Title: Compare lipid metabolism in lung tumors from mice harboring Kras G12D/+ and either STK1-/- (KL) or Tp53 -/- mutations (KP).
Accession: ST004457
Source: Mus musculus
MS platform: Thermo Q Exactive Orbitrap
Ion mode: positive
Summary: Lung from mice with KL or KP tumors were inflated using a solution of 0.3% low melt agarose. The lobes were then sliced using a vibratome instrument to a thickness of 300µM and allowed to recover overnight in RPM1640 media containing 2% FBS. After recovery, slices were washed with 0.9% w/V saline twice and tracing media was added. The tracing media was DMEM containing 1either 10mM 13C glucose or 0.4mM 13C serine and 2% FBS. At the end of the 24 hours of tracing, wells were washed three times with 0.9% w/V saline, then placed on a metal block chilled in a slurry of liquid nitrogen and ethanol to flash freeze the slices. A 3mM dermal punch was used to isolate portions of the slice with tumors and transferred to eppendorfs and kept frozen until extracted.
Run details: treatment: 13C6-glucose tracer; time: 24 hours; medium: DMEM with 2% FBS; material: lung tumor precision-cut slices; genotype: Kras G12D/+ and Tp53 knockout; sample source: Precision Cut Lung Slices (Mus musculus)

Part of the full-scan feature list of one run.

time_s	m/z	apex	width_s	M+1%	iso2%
736	1520.163	7.1e7	5	100	53
736	771.621	2.7e7	6	-	-
736	729.553	1.9e7	7	40	10
736	768.610	1.2e7	7	-	-
737	775.634	3.1e7	7	49	-
737	772.624	2.3e7	7	-	-
737	1489.126	9.4e6	6	60	26
737	726.544	9.5e7	8	45	12
738	718.538	1.4e8	6	44	12
738	721.548	3.0e7	6	39	10
738	702.544	1.1e7	5	52	-
739	750.544	1.5e8	6	49	12
739	944.770	1.0e7	16	83	-
739	540.535	4.0e7	5	35	8
740	733.622	3.9e7	5	43	14
740	783.637	2.3e7	5	49	16
740	947.780	1.6e7	15	67	26
740	714.619	1.3e7	14	54	16
740	794.605	1.1e8	5	52	14
741	752.559	3.7e7	5	48	13
741	861.669	1.6e7	6	55	18
742	834.600	2.5e8	5	54	17
742	837.610	6.3e7	5	42	-
742	770.605	2.8e7	6	44	-
742	803.632	2.5e7	5	56	15
743	745.621	1.2e7	5	39	8
743	795.563	3.9e7	5	45	15
744	792.553	2.0e8	5	50	16
745	748.585	5.8e7	11	45	12
745	1620.195	1.3e7	5	99	66
745	810.600	6.1e8	6	51	18
745	813.610	2.2e8	6	46	16
745	751.595	2.7e7	5	41	12
746	1596.194	2.0e7	5	93	61
746	1578.147	1.1e7	5	96	62
747	786.601	6.2e8	8	50	18
747	768.554	5.1e8	8	49	14
747	789.610	3.0e8	9	44	18
747	1528.169	2.1e7	5	93	44
747	1536.100	2.1e7	5	94	49
747	1572.193	1.4e7	6	87	-
747	1486.122	1.1e7	6	107	56
747	721.582	9.5e6	4	41	22
748	1504.169	3.2e7	5	90	53
748	1554.146	1.3e7	6	126	73
748	718.575	7.0e8	7	44	-
748	809.653	7.9e7	9	48	16
748	1436.142	2.3e7	5	81	-
748	1512.099	1.3e7	5	97	53
749	744.554	1.9e8	8	47	14
749	747.564	3.3e7	7	32	14
750	738.543	1.7e7	8	-	-
750	676.527	2.6e7	6	46	10
751	1438.154	1.5e7	6	68	46
751	723.600	2.2e7	7	36	-
752	720.589	3.9e8	7	42	10
753	836.616	5.5e7	6	52	19
753	794.569	4.8e7	6	49	17
753	777.611	2.2e7	7	39	-
753	839.626	1.9e7	6	44	26
754	779.632	5.1e7	6	49	13
754	774.600	4.9e7	7	46	14
754	870.754	1.9e7	23	65	-
755	873.764	1.7e7	14	-	-
755	732.554	1.6e7	8	41	-
756	744.590	1.5e8	6	49	-
756	829.648	2.0e7	6	51	14
756	702.543	3.1e8	6	44	10
756	550.628	1.5e7	10	42	-
756	874.768	9.4e6	22	-	-
758	754.564	1.9e7	5	-	-
758	755.568	1.7e7	5	39	22
759	746.606	2.9e8	6	48	12
759	920.770	8.8e7	18	65	24
759	749.616	2.8e7	6	40	16
759	706.540	1.6e7	5	46	13
759	709.550	1.4e7	5	45	14
759	608.525	9.1e6	6	41	11
759	815.626	3.9e7	8	46	23
760	812.616	1.6e8	6	49	17
760	663.454	1.3e8	5	47	11
760	770.569	6.1e7	6	46	16
760	704.559	3.4e7	5	40	12
760	818.606	2.9e7	6	51	-
760	680.480	9.1e6	5	49	12
761	776.558	1.6e8	5	51	-
761	759.638	1.5e8	6	47	15
761	796.621	6.1e7	6	48	17
762	682.540	3.1e7	6	47	13
762	799.631	1.8e7	5	33	25
762	757.586	9.8e6	5	40	28
762	566.551	2.2e7	5	39	10
763	548.540	2.7e7	5	42	10
763	685.550	1.6e7	6	45	12
763	765.610	3.3e8	7	42	-
763	764.607	7.7e7	7	-	-
764	794.605	8.8e7	7	52	-
765	1527.204	1.2e7	5	78	43
765	720.554	1.1e7	6	41	13
765	762.601	5.1e8	7	49	-
766	794.709	1.9e7	7	47	12
766	820.621	1.6e7	9	57	-
766	755.569	1.5e7	4	-	-
766	1504.111	1.1e7	4	92	55
766	752.559	3.7e8	6	48	-
766	778.574	3.3e7	13	51	9
766	800.616	1.0e7	11	63	19
767	732.590	1.1e7	13	46	-
767	661.550	2.4e7	5	41	11
767	658.540	2.4e7	5	44	11
768	728.559	6.4e7	10	46	8
768	770.605	3.4e7	7	49	-
768	822.637	2.1e7	6	49	18
768	523.472	1.5e7	5	32	9
769	796.621	5.7e7	5	51	-
769	772.621	2.8e7	10	46	13
770	785.653	1.3e8	7	49	17
770	634.540	2.5e7	6	42	12
770	637.550	1.0e7	5	36	-
770	754.571	6.2e7	10	46	13
770	757.585	1.3e7	5	37	24
771	788.616	5.6e8	7	49	17
771	746.569	2.8e8	7	46	13
771	791.626	2.1e8	7	42	19
771	1579.235	1.3e7	5	73	47
772	1576.225	1.3e7	5	109	59
774	796.585	8.8e7	7	47	16
774	1599.277	1.1e7	5	100	55
774	838.631	6.8e7	8	53	21
774	841.641	2.3e7	13	49	-
774	799.595	1.3e7	7	45	29
775	811.668	1.2e9	8	53	17
777	761.653	2.1e7	7	-	-
777	833.650	1.3e7	8	51	-
778	568.566	1.7e7	5	38	9
778	762.656	9.6e6	7	-	-
779	846.754	6.3e7	23	59	20
779	549.488	4.6e7	6	36	8
779	831.695	3.7e7	6	52	15
779	584.525	2.9e7	6	39	8
779	552.498	1.3e7	6	33	5
779	849.764	6.7e7	37	56	15
780	774.656	1.2e7	7	25	-
780	658.540	4.1e7	6	44	13
780	661.550	3.4e7	5	38	8
780	772.585	1.6e7	9	47	18
781	773.653	2.3e7	7	-	-
782	787.669	2.6e7	7	50	18
782	814.632	8.5e7	8	50	23
782	817.642	3.9e7	8	50	34
784	923.780	1.3e8	15	61	18
784	920.770	1.1e8	15	63	25
784	873.764	4.1e7	15	53	-
784	973.796	2.0e7	15	65	24
784	970.786	2.0e7	15	65	25
784	870.754	2.5e7	17	-	-
784	837.684	2.2e7	8	50	20
786	634.541	8.8e7	6	43	12
786	637.550	6.5e7	6	37	9
786	617.514	2.4e7	5	42	12
786	704.559	1.2e7	6	45	10
786	599.503	1.2e7	5	46	12
787	620.524	1.8e7	5	36	8
787	822.601	1.4e7	6	49	16
787	602.513	9.3e6	5	40	7
788	746.606	5.3e7	7	47	8
788	864.648	1.7e7	7	48	25
788	871.758	1.6e7	17	-	-
788	644.597	6.6e7	6	50	13
788	626.587	5.5e7	6	44	11
789	687.566	1.1e7	6	47	13
789	684.556	2.3e7	6	50	13
790	610.541	1.0e8	6	42	11
790	575.503	7.1e7	6	42	9
790	613.550	5.7e7	6	39	8
790	578.513	3.5e7	6	37	8
791	799.669	5.9e7	13	48	14
791	840.648	2.1e7	10	-	-
791	790.559	1.0e7	28	-	-
792	748.622	3.5e7	6	47	12
792	565.567	1.9e7	6	39	8
792	802.632	1.3e7	8	51	15
794	730.575	8.8e7	6	46	11
794	780.590	5.4e7	7	52	12
794	660.556	3.7e7	6	42	12
794	663.566	2.7e7	6	40	11
794	824.653	1.9e7	9	-	-
794	772.622	1.8e7	7	49	-
794	825.684	1.5e7	7	59	16
796	664.624	1.3e7	5	48	12
796	690.618	1.0e7	12	50	13
796	825.656	9.4e6	8	35	50
796	568.535	1.1e7	4	41	9
796	848.616	9.8e6	5	53	18
797	636.556	8.0e7	6	44	10
797	639.566	2.6e7	6	38	8
797	784.667	1.7e7	5	45	14
797	890.663	9.6e6	6	53	28
798	804.591	9.9e6	5	57	-
799	601.519	2.9e7	6	40	9
799	791.682	2.0e7	6	-	-
799	774.638	1.9e7	6	43	13
799	809.651	1.1e7	4	39	-
800	787.669	5.1e8	5	50	19
801	810.683	1.6e7	6	46	15
801	798.691	9.3e6	5	43	17
802	771.638	1.1e7	7	51	-
802	1600.346	1.2e7	5	101	57
803	576.571	1.1e7	7	44	-
803	823.743	1.0e7	8	28	7
804	813.685	1.9e9	9	54	16
804	1626.362	4.6e7	5	107	64
804	594.582	9.3e6	6	43	15
805	822.739	2.0e7	8	-	-
806	835.666	2.9e7	13	54	-
806	790.633	1.3e7	8	57	19
808	866.664	1.3e7	10	48	24
808	627.641	1.3e7	6	42	10
808	609.631	1.2e7	6	45	8
810	900.783	1.2e8	14	30	7
810	586.541	5.3e7	5	37	10
810	589.551	3.2e7	5	34	8
811	551.504	1.1e8	6	40	9
811	554.513	6.7e7	5	34	6
812	899.780	2.1e8	14	-	-
812	819.704	1.1e7	16	45	41
812	818.701	1.0e7	17	-	-
812	896.770	1.6e8	14	64	23
812	816.647	3.0e7	9	47	20
813	819.658	9.2e6	8	50	33
815	620.598	3.8e7	6	43	15
815	602.587	3.4e7	6	45	15
817	839.700	1.5e8	7	56	19
817	833.711	9.7e6	6	48	-
817	850.786	3.1e7	24	60	24
818	853.796	4.2e7	24	54	18
818	642.546	3.3e7	6	47	7
818	625.519	1.0e7	6	44	-
819	789.685	5.8e7	7	49	23
819	615.566	2.5e7	7	36	8
820	612.556	4.7e7	6	42	11
821	577.519	5.5e7	7	39	9
821	580.529	2.9e7	6	34	8
821	668.595	2.4e7	6	46	15
821	646.613	3.5e8	7	47	13
821	628.603	3.1e8	7	47	13
823	842.663	1.7e7	12	53	26
824	815.700	3.0e8	8	51	20
825	801.685	1.6e8	8	53	16
825	837.682	9.1e6	7	54	-
826	601.519	3.8e7	6	42	6
826	686.572	2.2e7	6	45	11
826	618.546	6.8e7	6	40	8
827	644.561	3.4e7	6	46	11
828	655.603	1.3e7	6	42	12
828	666.639	4.3e7	6	46	11
828	949.796	4.3e7	21	60	22
828	827.700	3.9e7	13	43	9
828	850.633	1.5e7	6	55	16
828	948.792	1.1e7	36	-	-
832	662.572	7.2e7	6	45	14
832	946.786	4.0e7	36	63	-
832	665.582	2.1e7	6	41	12
832	645.545	1.7e7	6	40	12
832	892.679	1.5e7	8	52	26
832	672.629	1.0e7	8	54	-
833	627.535	1.5e7	13	46	-
834	620.561	3.1e7	5	41	10
835	868.680	1.9e7	8	58	26
835	880.735	1.3e7	14	61	-
835	603.535	4.6e7	10	40	-
835	834.754	1.1e7	15	59	19
836	872.771	3.4e8	16	61	21
836	875.780	3.1e8	16	53	18
836	638.572	4.7e7	12	44	12
836	641.582	2.5e7	7	38	10
836	927.811	1.4e7	19	51	-
836	606.544	1.3e7	9	37	11
836	837.764	1.5e7	14	52	18
836	877.725	1.4e7	13	59	20
838	616.603	1.3e7	12	41	16
839	648.629	8.7e7	6	46	17
839	634.613	1.4e7	13	45	13
841	593.598	1.3e7	5	45	9
842	812.698	7.0e7	6	51	14
842	820.719	2.8e7	12	-	-
842	800.707	2.0e7	5	50	37
842	822.726	1.8e7	12	-	-
842	799.749	1.7e7	12	-	-
842	824.737	1.1e7	5	-	-
843	818.713	7.6e7	12	-	-
843	794.687	2.2e7	5	51	16
843	646.577	1.1e7	5	41	10
844	803.701	1.4e7	6	54	19
844	631.603	1.1e7	6	39	-
845	596.566	9.7e6	6	50	12
845	844.730	1.2e7	10	51	20
846	831.753	1.1e7	8	-	-
847	819.715	5.0e7	12	-	-
847	833.760	9.7e6	8	-	-
847	821.719	2.9e7	9	-	-
848	1630.393	1.5e7	5	120	70
848	815.701	1.2e9	8	52	18
848	829.746	1.2e7	8	53	-
848	823.728	1.2e7	12	-	-
849	837.681	3.1e7	9	49	16
849	827.740	1.0e7	8	65	-
851	841.715	1.9e8	9	53	18
852	604.603	9.6e7	6	42	14
852	622.613	9.3e7	6	43	15
855	655.672	2.0e7	6	43	10
855	637.662	1.7e7	6	47	12
857	648.629	5.1e8	7	47	13
857	630.618	4.6e8	7	46	12
857	671.614	1.4e7	13	-	-
857	1296.251	1.9e7	5	94	49
858	1318.233	1.6e7	5	105	46
859	670.611	3.3e7	12	-	-
861	925.796	8.0e7	18	59	19
861	666.618	3.6e7	15	54	-
861	820.733	1.9e7	5	44	37
861	924.793	1.6e7	19	-	-
861	844.679	1.6e7	14	49	20
861	617.582	1.5e7	6	37	10
861	582.545	2.6e7	6	35	8
861	614.572	1.1e7	6	46	13
862	579.535	2.2e7	6	39	10
863	922.786	6.4e7	20	66	-
863	878.817	4.3e7	23	62	-
864	828.648	9.6e6	7	51	15
865	537.524	2.4e7	6	38	8
865	555.535	1.7e7	6	39	9
865	572.561	1.1e7	6	35	8
871	674.644	5.9e7	7	48	14
871	656.634	4.4e7	7	48	14
872	817.716	9.2e7	8	52	27
872	624.629	3.9e7	6	47	23
872	821.729	9.8e6	8	45	53
872	640.588	2.5e7	7	46	10
873	605.551	2.4e7	7	43	10
874	668.655	3.1e7	6	47	12
874	852.648	2.0e7	7	56	16
874	843.732	1.2e7	9	-	-
874	598.577	1.2e7	6	40	9
874	972.802	1.1e7	24	-	-
874	581.550	1.0e7	7	35	8
875	563.540	1.0e7	7	40	7
877	829.716	4.4e7	9	53	19
878	650.645	1.9e8	6	48	17
880	636.629	4.8e7	6	46	11
880	618.618	4.7e7	6	44	12
880	894.695	1.6e7	9	65	-
880	646.577	1.4e7	6	42	4
884	662.644	1.6e7	7	45	13
884	644.634	1.2e7	7	43	11
885	902.798	4.6e7	17	31	-
885	870.695	1.5e7	12	50	23
888	898.783	1.3e8	27	-	-
888	901.790	1.0e8	30	-	-
889	863.780	9.3e6	19	55	20
890	833.791	1.6e7	18	69	101
890	860.770	9.3e6	21	61	-
891	825.765	2.0e8	23	55	18
891	822.755	1.4e8	39	57	21
891	876.802	2.9e7	26	65	-
891	880.815	1.3e7	27	-	-
891	837.804	1.2e7	18	57	64
891	831.784	1.2e7	18	79	-
892	828.774	1.1e7	19	84	-
893	676.660	1.6e7	7	47	16
894	840.728	2.5e7	7	60	16
894	846.748	2.0e7	7	47	34
899	901.726	1.1e7	22	-	-
900	899.781	4.9e8	19	60	-
900	896.771	2.6e8	18	65	-
900	904.735	2.1e7	17	59	18
901	638.644	1.1e7	6	50	18
901	905.799	1.1e7	14	-	-
901	908.809	1.0e7	14	-	-
903	909.813	1.5e7	16	65	82
903	907.806	1.5e7	15	-	-
905	843.731	1.6e8	9	53	18
910	650.645	4.2e8	7	48	16
910	632.634	3.9e8	7	46	15
910	654.657	1.7e7	7	40	60
910	1300.282	1.0e7	6	101	58
910	638.654	9.7e6	7	42	-
910	672.626	1.7e7	7	47	16
910	636.647	1.6e7	7	46	-
915	676.660	1.1e8	7	49	14
915	658.649	8.4e7	7	48	14
916	1467.007	1.9e7	8	-	-
916	599.504	2.6e7	8	45	9
916	1449.981	1.7e7	8	93	40
917	830.663	1.7e7	8	51	18
917	1468.011	1.7e7	8	-	-
923	607.566	9.6e6	7	43	7
925	902.799	4.0e7	16	34	9
925	882.791	3.9e7	19	62	-
925	876.802	2.4e7	17	64	25
